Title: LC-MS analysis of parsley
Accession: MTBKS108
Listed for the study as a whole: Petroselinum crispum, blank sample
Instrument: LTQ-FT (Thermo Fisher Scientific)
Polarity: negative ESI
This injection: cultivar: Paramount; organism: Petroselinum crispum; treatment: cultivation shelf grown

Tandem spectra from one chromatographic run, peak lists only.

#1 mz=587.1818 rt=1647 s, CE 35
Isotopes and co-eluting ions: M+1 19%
167.057  225 / 241.002  384 / 338.788  220 / 457.496  233 / 480.497  293
516.984  558 / 518.841  664 / 519.212  211 / 530.312  283 / 536.669  226
545.167  211 / 552.750  371 / 562.077  1000 / 562.954  529

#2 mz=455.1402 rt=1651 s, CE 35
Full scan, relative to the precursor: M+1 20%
138.075  450 / 160.207  520 / 163.862  1000 / 210.198  983 / 226.058  667
263.212  436 / 263.226  700 / 263.235  471 / 267.126  455 / 272.872  552
301.027  456 / 412.260  448 / 412.301  505 / 422.300  952

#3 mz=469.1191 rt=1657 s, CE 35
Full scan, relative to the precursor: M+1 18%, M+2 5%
118.969  386 / 118.975  463 / 177.156  442 / 177.915  628 / 256.837  419
345.860  1000 / 418.252  420 / 418.316  424 / 421.318  551 / 421.427  589
444.122  550 / 449.262  570

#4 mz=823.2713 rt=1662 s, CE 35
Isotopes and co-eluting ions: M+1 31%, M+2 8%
425.195  363 / 483.079  456 / 516.978  667 / 519.214  1000 / 520.209  307
552.745  350 / 560.328  547 / 563.838  635 / 610.573  614 / 612.652  589
614.748  440 / 677.025  654 / 690.931  533 / 747.102  474

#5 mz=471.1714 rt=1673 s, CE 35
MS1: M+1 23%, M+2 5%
353.145  1000

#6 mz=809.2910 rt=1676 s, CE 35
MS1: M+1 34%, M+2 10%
480.173  436 / 481.138  637 / 502.457  364 / 510.490  372 / 518.843  668
539.799  384 / 552.727  661 / 560.330  769 / 561.637  458 / 562.958  1000
614.132  801 / 614.749  805 / 671.987  484 / 727.828  402

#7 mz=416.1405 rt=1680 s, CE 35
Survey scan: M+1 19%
129.150  482 / 137.099  490 / 154.124  481 / 163.865  1000 / 172.217  683
181.144  472 / 200.156  602 / 299.710  526 / 345.747  508 / 345.785  484
366.664  563 / 366.842  507 / 375.241  543 / 381.443  549

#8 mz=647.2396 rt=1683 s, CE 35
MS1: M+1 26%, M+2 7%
327.726  273 / 480.499  252 / 481.139  400 / 517.587  249 / 518.464  258
518.842  281 / 519.216  1000 / 520.084  233 / 529.562  230 / 552.733  501
560.329  259 / 562.076  382 / 562.960  564 / 612.651  550

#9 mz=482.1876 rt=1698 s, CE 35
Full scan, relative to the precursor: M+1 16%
244.051  388 / 244.089  530 / 244.099  443 / 244.770  377 / 309.147  551
327.723  1000 / 415.753  507 / 435.177  395 / 435.380  539 / 448.543  794
472.818  362 / 479.472  481 / 479.688  386 / 480.167  880

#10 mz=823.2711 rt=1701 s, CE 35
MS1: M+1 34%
325.157  368 / 483.071  422 / 483.722  535 / 519.589  436 / 552.761  571
560.327  629 / 561.200  782 / 562.079  1000 / 614.745  707 / 675.756  660
677.022  747 / 747.107  835 / 750.211  658 / 789.643  540

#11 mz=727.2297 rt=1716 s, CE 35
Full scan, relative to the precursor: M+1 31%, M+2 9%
249.098  144 / 433.136  1000 / 479.853  91 / 480.814  70 / 481.139  112
483.078  93 / 516.979  83 / 519.216  211 / 527.068  73 / 560.328  106
562.080  212 / 614.158  94 / 614.745  194 / 675.760  107

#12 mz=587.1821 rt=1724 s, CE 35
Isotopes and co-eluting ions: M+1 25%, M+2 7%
249.099  1000 / 450.510  114 / 480.174  175 / 480.811  97 / 481.012  98
516.977  339 / 517.471  110 / 518.843  148 / 519.217  240 / 520.717  149
552.719  156 / 560.331  144 / 561.201  335 / 562.079  395

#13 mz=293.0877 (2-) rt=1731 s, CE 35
325.143  367 / 345.470  530 / 460.623  385 / 479.854  397 / 481.136  828
481.783  355 / 482.103  497 / 482.423  432 / 483.723  620 / 518.465  364
518.847  373 / 519.216  1000 / 552.741  546 / 554.528  320

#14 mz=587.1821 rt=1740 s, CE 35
425.195  438 / 481.136  551 / 483.728  515 / 516.981  625 / 518.839  514
519.594  270 / 552.736  410 / 559.950  265 / 560.061  239 / 560.329  705
561.200  933 / 561.794  256 / 562.078  1000 / 562.956  995

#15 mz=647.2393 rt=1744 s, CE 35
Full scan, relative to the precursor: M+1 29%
249.099  1000 / 353.146  234 / 414.438  118 / 481.139  257 / 518.468  248
518.840  276 / 519.218  568 / 519.596  200 / 520.107  121 / 520.224  142
559.452  192 / 560.326  296 / 562.959  459 / 612.653  449

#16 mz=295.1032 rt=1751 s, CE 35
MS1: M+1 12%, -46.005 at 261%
85.092  668 / 85.097  704 / 98.062  754 / 116.989  673 / 143.897  758
147.171  937 / 220.806  825 / 232.797  701 / 243.984  734 / 244.023  671
255.021  772 / 255.033  868 / 263.290  1000 / 277.037  679

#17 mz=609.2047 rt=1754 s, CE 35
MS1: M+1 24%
394.810  319 / 479.856  602 / 480.496  362 / 482.108  505 / 483.187  289
518.845  591 / 519.221  525 / 519.593  360 / 524.952  426 / 552.485  287
552.738  585 / 560.763  306 / 562.958  1000 / 563.839  857

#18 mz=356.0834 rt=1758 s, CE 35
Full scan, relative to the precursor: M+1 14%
120.159  76 / 129.991  78 / 150.823  68 / 162.046  73 / 162.061  77
238.886  71 / 249.098  357 / 263.213  78 / 263.228  72 / 287.248  103
293.087  288 / 320.198  1000 / 327.704  127 / 342.948  80

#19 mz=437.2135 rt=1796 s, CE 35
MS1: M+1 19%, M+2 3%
113.071  53 / 125.108  24 / 130.947  23 / 163.865  54 / 173.964  23
218.039  25 / 218.104  1000 / 286.357  27 / 286.693  31 / 338.987  22
339.013  28 / 399.972  28 / 435.297  23 / 435.383  28

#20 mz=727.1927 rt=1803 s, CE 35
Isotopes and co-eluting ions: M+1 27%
387.094  336 / 481.141  276 / 517.724  455 / 518.466  185 / 552.774  186
560.331  183 / 561.639  183 / 562.078  282 / 563.841  307 / 614.181  265
614.751  258 / 623.147  439 / 677.033  318 / 709.186  1000

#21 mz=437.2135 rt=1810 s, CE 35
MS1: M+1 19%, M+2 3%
118.111  393 / 118.118  374 / 148.021  409 / 150.035  372 / 181.949  481
221.808  470 / 221.879  382 / 231.857  585 / 306.830  650 / 318.973  624
340.034  435 / 340.135  657 / 355.106  462 / 425.176  1000

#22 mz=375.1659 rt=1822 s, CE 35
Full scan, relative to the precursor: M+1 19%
98.042  33 / 123.892  33 / 127.087  31 / 128.875  39 / 139.053  40
139.065  42 / 163.861  38 / 212.078  51 / 219.867  38 / 254.739  59
325.961  32 / 329.047  31 / 329.088  1000 / 329.160  86

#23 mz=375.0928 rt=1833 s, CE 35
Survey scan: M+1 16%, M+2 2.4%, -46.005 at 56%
132.926  234 / 242.104  250 / 260.015  270 / 260.047  324 / 262.300  261
275.241  204 / 275.280  219 / 329.087  1000 / 338.239  332 / 348.974  198
349.099  263

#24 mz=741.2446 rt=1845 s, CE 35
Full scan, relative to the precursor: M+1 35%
394.805  368 / 427.177  292 / 479.857  479 / 480.182  408 / 516.982  1000
520.212  307 / 562.956  525 / 563.840  496 / 564.717  402 / 614.742  758
615.802  444 / 677.027  807 / 692.203  379 / 696.293  383

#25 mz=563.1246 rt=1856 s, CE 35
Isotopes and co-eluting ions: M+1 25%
254.049  263 / 263.205  361 / 425.517  213 / 487.398  183 / 509.562  174
516.981  454 / 517.729  1000 / 517.878  179 / 518.469  450 / 518.841  454
519.137  516 / 520.097  312 / 520.219  245 / 550.457  240

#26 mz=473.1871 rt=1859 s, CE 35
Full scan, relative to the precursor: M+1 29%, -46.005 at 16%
427.183  1000

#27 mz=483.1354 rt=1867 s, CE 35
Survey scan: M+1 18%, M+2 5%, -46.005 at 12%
439.146  1000

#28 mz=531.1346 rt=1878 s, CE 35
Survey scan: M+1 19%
135.969  160 / 193.051  1000 / 226.764  105 / 310.742  119 / 325.142  201
394.817  157 / 440.053  117 / 440.094  135 / 471.822  99 / 515.856  171
516.974  467 / 517.072  111 / 518.466  239 / 520.020  141

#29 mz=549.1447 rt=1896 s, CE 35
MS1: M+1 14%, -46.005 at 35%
171.105  292 / 249.063  306 / 368.984  219 / 369.084  365 / 387.094  1000
429.112  414 / 440.732  285 / 502.488  422 / 503.767  216 / 516.977  646
517.723  864 / 518.099  446 / 519.216  790 / 520.218  236

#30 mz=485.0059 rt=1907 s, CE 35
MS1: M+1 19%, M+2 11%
405.050  1000
